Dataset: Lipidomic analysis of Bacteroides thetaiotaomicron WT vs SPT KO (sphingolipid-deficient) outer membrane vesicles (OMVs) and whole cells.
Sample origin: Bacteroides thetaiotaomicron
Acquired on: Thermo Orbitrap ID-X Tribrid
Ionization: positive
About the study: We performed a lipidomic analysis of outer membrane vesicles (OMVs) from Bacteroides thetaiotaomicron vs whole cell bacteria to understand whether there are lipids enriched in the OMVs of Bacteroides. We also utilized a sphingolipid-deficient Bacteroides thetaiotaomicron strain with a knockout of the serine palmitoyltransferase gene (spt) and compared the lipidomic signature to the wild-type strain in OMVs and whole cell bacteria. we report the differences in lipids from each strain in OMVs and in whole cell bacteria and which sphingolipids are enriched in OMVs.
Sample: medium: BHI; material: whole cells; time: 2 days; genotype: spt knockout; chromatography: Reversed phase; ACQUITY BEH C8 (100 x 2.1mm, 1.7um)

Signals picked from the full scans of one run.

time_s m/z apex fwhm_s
807 516.822 2.8e5 146
807 390.917 2.1e5 58
807 232.928 1.8e5 2
807 526.431 8.1e4 84
807 532.830 8.1e4 33
807 765.758 6.0e4 10
807 555.846 5.6e4 9
807 1000.682 8.3e4 18
807 468.926 7.8e4 70
807 579.844 6.3e4 38
807 234.950 2.1e5 159
807 692.812 2.1e5 55
807 584.868 1.5e5 49
807 604.817 1.0e5 22
807 712.790 7.0e4 30
807 1309.920 6.9e4 19
807 677.784 6.3e4 3
807 422.835 6.0e4 7
807 776.794 5.7e4 27
807 974.683 5.6e4 2
807 582.832 5.6e4 5
808 456.317 1.5e5 103
808 492.842 1.1e5 27
808 304.285 9.6e4 112
808 607.826 7.2e4 21
808 695.786 5.0e4 9
808 747.774 4.8e4 4
808 232.928 2.0e5 2
808 617.816 1.0e5 15
808 521.852 7.0e4 42
808 436.851 5.3e4 6
808 743.775 1.2e5 7
808 344.912 8.4e4 48
808 570.824 6.5e4 2
808 458.275 6.5e4 41
808 563.857 5.7e4 5
808 375.881 5.3e4 14
808 559.845 5.2e4 11
809 632.823 2.1e5 33
809 870.724 1.6e5 22
809 330.896 1.1e5 48
809 860.610 1.1e5 28
809 487.858 9.4e4 12
809 742.798 7.7e4 58
809 571.856 5.2e4 4
809 648.801 8.9e4 16
809 1006.699 7.6e4 18
809 693.773 6.7e4 2
809 817.755 6.0e4 11
809 751.770 5.4e4 14
809 598.883 5.2e4 5
810 454.867 2.5e5 115
810 850.742 1.2e5 24
810 830.768 9.9e4 26
810 586.831 9.2e4 19
810 373.910 8.5e4 35
810 424.363 7.9e4 120
810 1014.697 6.0e4 5
810 839.739 5.6e4 7
810 454.910 2.9e5 86
810 386.923 2.7e5 103
810 274.975 1.7e5 114
810 456.864 1.2e5 111
810 308.936 7.3e4 41
810 332.316 6.8e4 45
810 960.725 6.3e4 3
810 706.799 5.8e4 6
810 836.785 5.8e4 5
810 605.795 5.7e4 3
810 803.742 5.1e4 4
810 530.837 2.9e5 137
810 822.769 1.0e5 30
810 297.924 1.0e5 45
810 655.464 7.4e4 9
810 864.707 7.3e4 25
810 771.775 6.9e4 56
810 628.818 6.2e4 9
810 687.798 6.1e4 16
810 565.829 5.6e4 7
810 789.763 5.1e4 5
811 232.928 1.9e5 4
811 666.812 1.4e5 87
811 578.792 1.2e5 50
811 404.933 8.4e4 46
811 792.746 6.5e4 9
811 842.747 5.5e4 7
811 716.789 5.2e4 5
811 448.834 2.1e5 59
811 516.880 2.0e5 64
811 573.829 9.7e4 16
811 774.760 8.8e4 22
811 635.800 8.3e4 30
811 699.790 7.3e4 21
811 833.746 6.3e4 11
811 625.827 5.5e4 25
811 550.870 5.1e4 6
811 844.783 5.1e4 5
811 897.736 4.9e4 5
811 824.742 4.9e4 31
812 700.810 1.9e5 42
812 630.841 1.3e5 65
812 631.803 1.1e5 21
812 489.853 1.1e5 30
812 682.794 8.1e4 6
812 647.811 7.0e4 15
812 503.868 7.0e4 53
812 478.826 6.8e4 42
812 640.816 6.5e4 3
812 594.801 5.4e4 16
812 669.796 5.3e4 5
812 626.312 5.3e4 3
812 679.799 5.0e4 3
812 518.860 4.8e4 8
812 618.807 3.0e5 48
812 675.788 1.2e5 25
812 768.798 1.2e5 36
812 898.755 6.9e4 11
812 607.826 6.4e4 4
812 539.838 6.2e4 9
812 724.787 5.9e4 7
812 1293.953 5.7e4 5
812 875.734 4.8e4 5
812 302.938 3.2e5 164
812 522.839 2.0e5 186
812 782.755 1.8e5 52
812 760.799 1.1e5 44
812 912.712 1.1e5 48
812 938.712 9.3e4 35
812 777.769 7.8e4 8
812 628.794 7.6e4 4
812 620.825 7.2e4 23
812 864.758 6.6e4 56
812 685.804 6.5e4 27
812 530.896 6.1e4 48
812 709.803 5.9e4 16
812 681.804 5.5e4 9
812 774.815 4.8e4 10
813 644.803 1.1e5 5
813 858.741 1.1e5 19
813 597.809 9.5e4 25
813 652.855 8.7e4 20
813 250.178 8.6e4 33
813 322.898 7.4e4 70
813 496.421 7.3e4 57
813 289.925 6.8e4 59
813 607.800 6.5e4 20
813 980.699 5.5e4 9
813 702.786 5.4e4 9
813 362.886 2.2e5 41
813 746.783 1.7e5 54
813 776.737 1.1e5 46
813 706.827 1.0e5 51
813 665.796 9.4e4 45
813 563.815 9.1e4 29
813 300.914 8.2e4 17
813 727.767 7.7e4 16
813 412.899 7.0e4 51
813 648.462 5.6e4 18
813 286.898 5.1e4 32
813 237.164 5.1e4 50
813 757.756 4.8e4 2
814 500.883 1.5e5 87
814 545.830 1.3e5 19
814 708.750 7.7e4 36
814 416.856 7.7e4 35
814 503.268 6.6e4 19
814 826.740 6.1e4 12
814 860.733 6.1e4 8
814 820.746 5.7e4 16
814 693.773 5.4e4 5
814 838.760 5.4e4 4
814 490.881 5.3e4 5
814 782.813 5.1e4 4
814 765.759 5.0e4 2
814 720.843 4.8e4 2
814 816.752 2.0e5 39
814 583.823 9.3e4 42
814 475.837 8.1e4 33
814 638.811 7.8e4 34
814 770.774 7.7e4 32
814 546.814 6.4e4 28
814 536.829 5.2e4 8
814 754.782 2.7e5 44
814 229.937 1.3e5 46
814 413.866 8.6e4 41
814 549.829 8.4e4 26
814 560.830 7.9e4 17
814 640.816 5.9e4 8
814 672.805 5.5e4 7
814 680.828 5.4e4 4
815 672.779 2.9e5 49
815 232.928 2.1e5 2
815 946.709 1.1e5 12
815 430.872 1.0e5 47
815 790.753 9.3e4 49
815 762.780 9.1e4 26
815 641.794 8.9e4 10
815 829.748 8.7e4 8
815 444.888 8.6e4 76
815 606.824 8.2e4 26
815 795.754 7.9e4 29
815 706.773 6.5e4 14
815 314.930 5.6e4 5
815 718.277 5.1e4 2
815 576.815 1.2e5 14
815 511.836 9.8e4 22
815 878.722 9.0e4 34
815 566.823 7.8e4 35
815 543.824 7.7e4 26
815 741.770 7.0e4 21
815 311.098 6.6e4 64
815 419.883 4.9e4 18
815 1006.838 3.2e5 4
815 435.870 5.3e4 7
815 1028.770 5.2e4 3
815 786.758 4.8e4 4
816 604.791 2.6e5 42
816 646.838 9.2e4 35
816 730.776 8.1e4 20
816 722.766 7.2e4 29
816 814.771 5.9e4 17
816 539.838 5.7e4 6
816 799.752 4.8e4 5
816 403.854 4.8e4 6
816 332.892 3.1e5 147
816 232.928 2.2e5 12
816 714.767 2.1e5 72
816 728.783 1.4e5 71
816 576.869 1.4e5 60
816 571.856 6.8e4 6
816 926.728 6.0e4 28
816 805.746 5.9e4 9
817 462.850 2.0e5 114
817 592.808 1.3e5 58
817 579.823 1.3e5 30
817 761.761 8.5e4 12
817 925.712 6.1e4 5
817 628.818 5.8e4 5
817 484.843 5.4e4 3
817 457.885 4.8e4 19
817 802.737 2.0e5 38
817 808.754 1.8e5 49
817 482.405 1.3e5 203
817 709.781 1.0e5 25
817 932.695 8.5e4 34
817 825.745 7.3e4 4
817 525.851 6.5e4 3
817 686.439 5.6e4 26
817 792.746 5.1e4 4
817 740.766 3.1e5 46
817 678.796 3.0e5 53
817 660.795 1.9e5 55
817 482.882 1.4e5 165
817 876.741 9.7e4 18
817 622.801 8.7e4 9
817 690.789 7.6e4 42
817 345.879 7.3e4 47
817 1310.923 6.7e4 19
817 283.908 6.4e4 34
817 904.720 5.6e4 5
817 356.909 5.2e4 15
817 375.882 5.2e4 15
818 518.843 1.0e5 7
818 290.926 1.0e5 30
818 218.911 8.2e4 35
818 276.946 5.4e4 11
818 442.868 5.3e4 3
818 544.853 1.4e5 111
818 777.769 8.5e4 5
818 815.762 5.9e4 2
818 698.828 4.9e4 25
819 557.840 7.7e4 33
819 215.921 6.9e4 44
819 570.824 6.8e4 12
819 504.845 5.9e4 5
819 873.733 5.7e4 2
819 452.870 2.8e5 116
819 703.788 8.9e4 34
819 466.871 7.6e4 63
819 452.395 5.9e4 103
819 757.757 4.7e4 20
819 600.818 8.8e4 14
819 322.952 7.4e4 35
819 673.782 6.9e4 12
819 596.829 5.9e4 6
819 782.814 4.8e4 5
820 438.379 1.2e5 220
820 348.869 8.4e4 37
820 237.079 6.1e4 78
820 565.828 5.9e4 6
820 514.844 8.8e4 16
820 1074.685 6.1e4 2
820 811.763 5.4e4 7
820 427.282 5.0e4 27
821 621.782 5.3e4 7
821 892.733 4.8e4 5
821 694.785 6.0e4 13
821 758.776 5.7e4 7
821 920.711 6.3e4 25
821 742.768 5.6e4 4
821 555.846 5.5e4 4
821 774.815 5.1e4 5
821 668.805 4.9e4 14
822 918.729 5.7e4 19
822 641.816 7.5e4 43
822 628.818 5.9e4 7
823 336.913 7.1e4 67
823 798.763 4.9e4 2
823 310.238 8.6e4 34
823 360.865 6.4e4 28
824 486.867 2.2e5 57
824 275.164 6.3e4 57
824 528.856 5.8e4 15
824 648.462 5.5e4 33
824 1309.920 5.0e4 25
824 720.784 1.4e5 146
824 384.868 7.3e4 51
826 435.870 8.5e4 21
826 689.769 6.4e4 16
826 468.390 7.1e4 88
827 640.817 5.5e4 4
827 695.786 4.8e4 17
827 681.804 4.8e4 4
827 684.813 9.0e4 32
827 554.855 7.1e4 71
827 669.787 6.3e4 17
828 497.841 1.2e5 37
828 658.814 1.0e5 27
828 232.928 1.4e5 9
828 390.885 5.2e4 20
829 565.828 7.2e4 17
829 298.894 5.6e4 21
830 626.797 6.5e4 11
831 262.923 6.5e4 21
832 680.481 5.1e4 28
832 633.815 5.0e4 8
833 254.910 7.5e4 57
834 367.883 8.1e4 27
834 539.829 6.4e4 15
835 471.841 1.0e5 28
835 305.912 6.3e4 21
836 601.799 5.3e4 22
836 341.883 5.2e4 21
840 273.896 4.9e4 22
842 1288.999 8.9e4 22
843 1277.354 1.3e5 6
843 1276.354 9.2e4 8
843 1307.970 6.2e4 11
844 403.854 8.6e4 26
844 488.831 5.5e4 13
844 1257.957 7.0e4 19
845 1285.988 2.2e5 11
845 1303.015 1.4e5 12
845 662.471 5.9e4 15
845 1324.938 5.2e4 13
845 420.844 6.2e4 12
846 1286.992 1.7e5 12
846 533.812 5.7e4 37
846 299.895 1.1e5 29
846 1323.935 7.5e4 14
846 1274.983 5.2e4 18
848 429.853 1.2e5 36
848 559.811 7.9e4 36
850 316.885 5.2e4 11
851 443.869 1.0e5 10
851 231.908 1.8e5 9
851 410.882 5.8e4 5
851 446.843 8.2e4 11
852 245.923 1.2e5 6
852 249.918 8.6e4 10
852 508.814 7.8e4 6
852 379.876 7.2e4 9
852 576.801 6.2e4 8
852 280.924 6.1e4 5
852 407.908 5.8e4 7
852 522.829 5.7e4 4
852 263.934 1.7e5 8
852 375.881 1.4e5 6
852 277.950 8.8e4 6
852 389.897 6.8e4 4
852 638.772 5.8e4 6
852 457.885 5.0e4 6
853 361.866 1.4e5 9
853 393.892 1.1e5 7
853 519.855 7.4e4 7
853 335.866 6.3e4 11
853 505.839 2.0e5 6
853 491.824 2.0e5 8
853 465.824 8.9e4 10
853 621.782 8.6e4 6
853 349.882 4.9e4 6
853 635.798 1.0e5 5
853 573.827 7.5e4 7
853 479.840 6.6e4 8
853 751.740 5.9e4 5
853 765.757 5.3e4 5
853 609.798 5.3e4 5
854 542.821 1.5e5 5
854 595.782 5.5e4 5
854 672.779 7.9e4 5
